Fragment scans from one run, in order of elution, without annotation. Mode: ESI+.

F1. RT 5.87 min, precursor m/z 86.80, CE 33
strong (>30%): 86.88
medium (5-30%): 85.93

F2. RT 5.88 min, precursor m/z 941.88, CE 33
strong (>30%): 659.56 685.56 686.57
medium (5-30%): 497.46 523.47 660.52 779.80
weak (<5%): 347.23 405.38 498.60 524.60 780.80 905.90

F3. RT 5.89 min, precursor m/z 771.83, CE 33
strong (>30%): 491.48 493.54 519.47 521.53
medium (5-30%): 492.46 494.50 520.75 522.53
weak (<5%): 552.86

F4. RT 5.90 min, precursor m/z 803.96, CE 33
strong (>30%): 521.39 522.70 523.53
medium (5-30%): 524.50
weak (<5%): 519.58 525.57

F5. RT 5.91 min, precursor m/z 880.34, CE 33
strong (>30%): 286.91 579.52 597.60 607.76 793.68 819.79 820.81
medium (5-30%): 463.25 575.68 577.79 595.66 598.81 601.68 623.70 794.72 810.72 821.86 861.91

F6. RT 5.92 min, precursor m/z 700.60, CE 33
strong (>30%): 683.51
medium (5-30%): 357.40 429.37 682.89
weak (<5%): 269.30 375.07 430.39 455.51 680.86 681.63

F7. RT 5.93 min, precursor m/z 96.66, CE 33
strong (>30%): 95.88
medium (5-30%): 96.84

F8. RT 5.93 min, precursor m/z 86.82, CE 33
strong (>30%): 86.94
medium (5-30%): 85.92

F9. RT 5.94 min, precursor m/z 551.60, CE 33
strong (>30%): 429.53 495.39 533.58
medium (5-30%): 175.26 197.22 199.20 209.21 211.30 223.18 225.29 237.28 289.31 321.48 345.44 397.39 411.51 459.49 496.52

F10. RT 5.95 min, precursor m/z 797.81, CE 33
strong (>30%): 519.43
medium (5-30%): 520.43
weak (<5%): 523.56

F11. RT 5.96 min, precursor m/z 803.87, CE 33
strong (>30%): 519.41 521.46 523.48 525.44
medium (5-30%): 520.65 522.49 524.42 526.49
weak (<5%): 617.74 640.74 641.67 745.72 784.88

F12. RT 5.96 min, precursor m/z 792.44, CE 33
strong (>30%): 605.76 606.75 613.67
medium (5-30%): 595.72 607.83
weak (<5%): 335.45 337.66 463.48 482.36 519.46 521.74 536.73 543.75 705.82 757.67 772.71 774.74 775.83

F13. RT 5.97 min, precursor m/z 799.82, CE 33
strong (>30%): 519.59 520.55
medium (5-30%): 521.57
weak (<5%): 522.63 619.46

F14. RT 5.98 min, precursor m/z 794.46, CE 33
strong (>30%): 613.68 614.65
medium (5-30%): 335.34 595.72 596.80 757.51
weak (<5%): 333.37 336.42 337.51 338.49 503.54 504.58 521.51 522.56 529.54 540.77 543.70 758.56

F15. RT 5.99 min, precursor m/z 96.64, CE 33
strong (>30%): 95.92
medium (5-30%): 96.96

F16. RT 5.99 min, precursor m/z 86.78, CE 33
strong (>30%): 86.88
medium (5-30%): 86.09

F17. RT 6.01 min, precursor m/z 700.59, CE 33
strong (>30%): 357.48 429.33
medium (5-30%): 375.15 376.38 383.47 430.42 445.40 632.04 643.25 681.43 682.54 683.43
weak (<5%): 269.04 385.05 510.77 517.67 538.63 589.56

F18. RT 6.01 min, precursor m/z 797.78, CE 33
strong (>30%): 519.43
medium (5-30%): 520.43

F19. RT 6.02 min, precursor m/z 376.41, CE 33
strong (>30%): 359.22
weak (<5%): 341.45

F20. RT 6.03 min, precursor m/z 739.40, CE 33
strong (>30%): 381.49 483.58
medium (5-30%): 482.69 557.49 575.76 719.70
weak (<5%): 369.51 465.60 482.02 495.44 496.88 510.39 511.67 532.43 556.70 574.76 576.70 720.60

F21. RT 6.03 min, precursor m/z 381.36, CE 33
strong (>30%): 251.26 362.54 363.26
medium (5-30%): 324.97

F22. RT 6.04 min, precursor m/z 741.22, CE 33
strong (>30%): 381.34
weak (<5%): 382.38

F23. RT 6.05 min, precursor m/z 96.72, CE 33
strong (>30%): 95.86
medium (5-30%): 96.87

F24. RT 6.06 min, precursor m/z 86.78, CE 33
strong (>30%): 86.91
medium (5-30%): 86.01

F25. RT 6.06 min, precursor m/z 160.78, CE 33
strong (>30%): 128.92
medium (5-30%): 127.94 142.93 143.93
weak (<5%): 71.86 90.93 91.93 105.88 107.02 117.02 126.02 130.00 132.12 133.08 142.00 146.84 161.09

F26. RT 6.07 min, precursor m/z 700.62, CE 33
strong (>30%): 683.37
medium (5-30%): 357.22 429.32 430.35 681.51 682.60
weak (<5%): 269.32 315.42 358.19 375.14 385.43 537.52 680.83

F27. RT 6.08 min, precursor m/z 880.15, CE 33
strong (>30%): 287.15 579.77 607.61 793.59 819.67 820.69
medium (5-30%): 576.04 577.69 578.63 594.48 597.75 601.75 602.75 605.71 623.53 624.82 821.65 861.84

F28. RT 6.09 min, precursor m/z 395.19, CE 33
strong (>30%): 153.03
medium (5-30%): 264.80
weak (<5%): 264.05

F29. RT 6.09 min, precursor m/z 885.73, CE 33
strong (>30%): 283.00 547.48 607.48
medium (5-30%): 548.50 603.65 608.51 625.64 857.83 858.83
weak (<5%): 265.04 284.21 575.47 579.50 580.51 604.74 623.62 626.71 797.62

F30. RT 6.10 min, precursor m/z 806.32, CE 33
strong (>30%): 523.50 524.48 549.33 605.65 606.42 788.07
medium (5-30%): 497.72 520.42 522.80 545.69 619.83 717.85 737.42 755.18 758.58 759.65 773.15 789.12

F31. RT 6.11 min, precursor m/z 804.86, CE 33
strong (>30%): 409.36 521.01 535.19 549.54 581.91 594.27 604.69 615.92 618.89 630.63 678.68 714.45 717.11 755.37 762.56 773.31 785.75 803.00

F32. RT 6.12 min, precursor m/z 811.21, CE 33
strong (>30%): 417.42
medium (5-30%): 416.36

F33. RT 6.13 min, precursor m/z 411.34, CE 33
strong (>30%): 145.05 200.47 202.55 283.28 313.23 319.31 328.44 343.37 353.08 354.33 379.24 379.99 382.22 383.48 392.53 393.38 394.54 395.66

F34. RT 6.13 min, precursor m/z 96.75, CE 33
strong (>30%): 95.80 96.97

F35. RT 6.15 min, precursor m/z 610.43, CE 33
strong (>30%): 313.41 355.25 592.61
medium (5-30%): 261.23 267.15 281.12 284.90 314.35 335.34 336.50 337.40 356.19 371.08 573.65 574.60 575.59 591.65 593.58

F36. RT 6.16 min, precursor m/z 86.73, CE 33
strong (>30%): 86.94
medium (5-30%): 86.02

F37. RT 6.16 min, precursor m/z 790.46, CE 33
strong (>30%): 521.55 605.13 605.74
medium (5-30%): 511.62 535.49 603.63
weak (<5%): 497.45 519.50 606.51 703.61 743.70 745.52 753.96 760.10 770.63 771.80 772.84 774.05

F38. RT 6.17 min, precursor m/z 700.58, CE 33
strong (>30%): 683.50
medium (5-30%): 357.36 429.30 681.52 682.66
weak (<5%): 269.10 358.42 375.10 413.42 430.27

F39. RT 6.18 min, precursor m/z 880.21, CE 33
strong (>30%): 579.74 597.71 601.65 607.74 861.73
medium (5-30%): 287.16 577.65 578.89 594.44 598.80 602.80 604.90 605.76 607.11 793.91 819.54 843.47 860.65

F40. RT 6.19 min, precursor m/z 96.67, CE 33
strong (>30%): 95.91 96.85

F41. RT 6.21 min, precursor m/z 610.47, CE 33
strong (>30%): 313.37 337.48 575.72
medium (5-30%): 263.33 314.37 335.43 336.60 355.14 574.86 591.57 592.53 593.56
weak (<5%): 245.22 261.37 262.40 331.34 356.22 573.82

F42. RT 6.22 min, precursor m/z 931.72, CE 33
strong (>30%): 653.43 681.50
medium (5-30%): 491.45 654.50 682.59 769.69
weak (<5%): 347.27 405.35 492.54 519.44 631.63 770.80

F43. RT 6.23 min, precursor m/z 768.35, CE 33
strong (>30%): 589.63
medium (5-30%): 337.40 469.63 495.59 571.53 577.60 733.68
weak (<5%): 309.36 311.27 335.42 489.48 496.59 519.46 521.67 523.51 578.66 749.07 751.35

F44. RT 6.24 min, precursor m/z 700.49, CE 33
strong (>30%): 357.22 429.25 683.56
medium (5-30%): 375.21 430.38 681.38 682.84
weak (<5%): 269.24 315.46 318.24 358.28 376.47 385.42 412.58 413.32 431.32 447.57 537.49

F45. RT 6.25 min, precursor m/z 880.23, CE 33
strong (>30%): 579.76 607.88 861.93
medium (5-30%): 287.12 523.64 577.72 579.03 594.51 597.71 601.76 603.90 604.74 605.75 607.09 791.61 793.61 829.65 843.50

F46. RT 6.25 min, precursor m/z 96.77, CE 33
strong (>30%): 95.87 96.95

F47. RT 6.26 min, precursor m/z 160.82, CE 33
strong (>30%): 128.98
medium (5-30%): 127.91 142.98
weak (<5%): 116.94 133.09 141.88 143.92 161.10

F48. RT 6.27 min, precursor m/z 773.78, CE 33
strong (>30%): 495.44 519.51
medium (5-30%): 493.50 496.58 520.49 521.49
weak (<5%): 491.49 522.56

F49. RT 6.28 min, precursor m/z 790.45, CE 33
strong (>30%): 605.67
medium (5-30%): 603.67
weak (<5%): 495.42 533.59 535.68 609.61 770.70 772.64

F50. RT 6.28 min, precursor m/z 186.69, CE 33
strong (>30%): 168.93
medium (5-30%): 87.84 123.01 151.11 153.90 155.01 168.18 169.98
weak (<5%): 81.95 110.98 126.02 139.98 141.00 142.05 150.13 159.02 173.03 187.07

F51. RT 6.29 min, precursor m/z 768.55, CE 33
strong (>30%): 589.63
medium (5-30%): 311.46 335.42 571.67 578.69
weak (<5%): 317.35 469.50 577.65 733.57

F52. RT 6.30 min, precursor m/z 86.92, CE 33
strong (>30%): 86.93
medium (5-30%): 85.99

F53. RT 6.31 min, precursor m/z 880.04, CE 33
strong (>30%): 601.70
medium (5-30%): 287.02 575.67 596.62 597.73 602.73 619.74 791.38 833.33 859.67 860.99 861.73
weak (<5%): 618.64 637.49 693.62 821.72 846.80 858.59

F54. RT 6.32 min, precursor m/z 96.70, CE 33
strong (>30%): 96.90
weak (<5%): 68.82

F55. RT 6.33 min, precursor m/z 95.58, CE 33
strong (>30%): 94.97 95.97

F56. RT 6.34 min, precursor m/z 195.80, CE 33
strong (>30%): 163.85
medium (5-30%): 163.17
weak (<5%): 177.08 177.99 179.02 181.08 181.85

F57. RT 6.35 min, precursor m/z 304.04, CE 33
strong (>30%): 286.90
medium (5-30%): 199.04 286.30
weak (<5%): 111.00 270.34 270.97 271.99 285.19 288.83 289.92

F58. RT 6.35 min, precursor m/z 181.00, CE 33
strong (>30%): 132.92 133.98 148.93 162.96
medium (5-30%): 134.94 148.04 161.99
weak (<5%): 131.89 145.11 152.06 160.96 164.11 166.05 167.02

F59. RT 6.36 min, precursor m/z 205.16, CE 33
strong (>30%): 170.04 185.98 186.98
medium (5-30%): 169.09 187.95
weak (<5%): 149.11 158.90 172.16 172.98 174.00

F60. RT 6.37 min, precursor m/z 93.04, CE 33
strong (>30%): 92.91
weak (<5%): 60.94 63.72 73.92 74.96 81.07

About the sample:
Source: Nicotiana tabacum
Method: LC-MS positive ion mode, Thermo LTQ
Material: leaf
Strain: White Burley
Study: M-CMV infected Nicotiana tabacum
Repository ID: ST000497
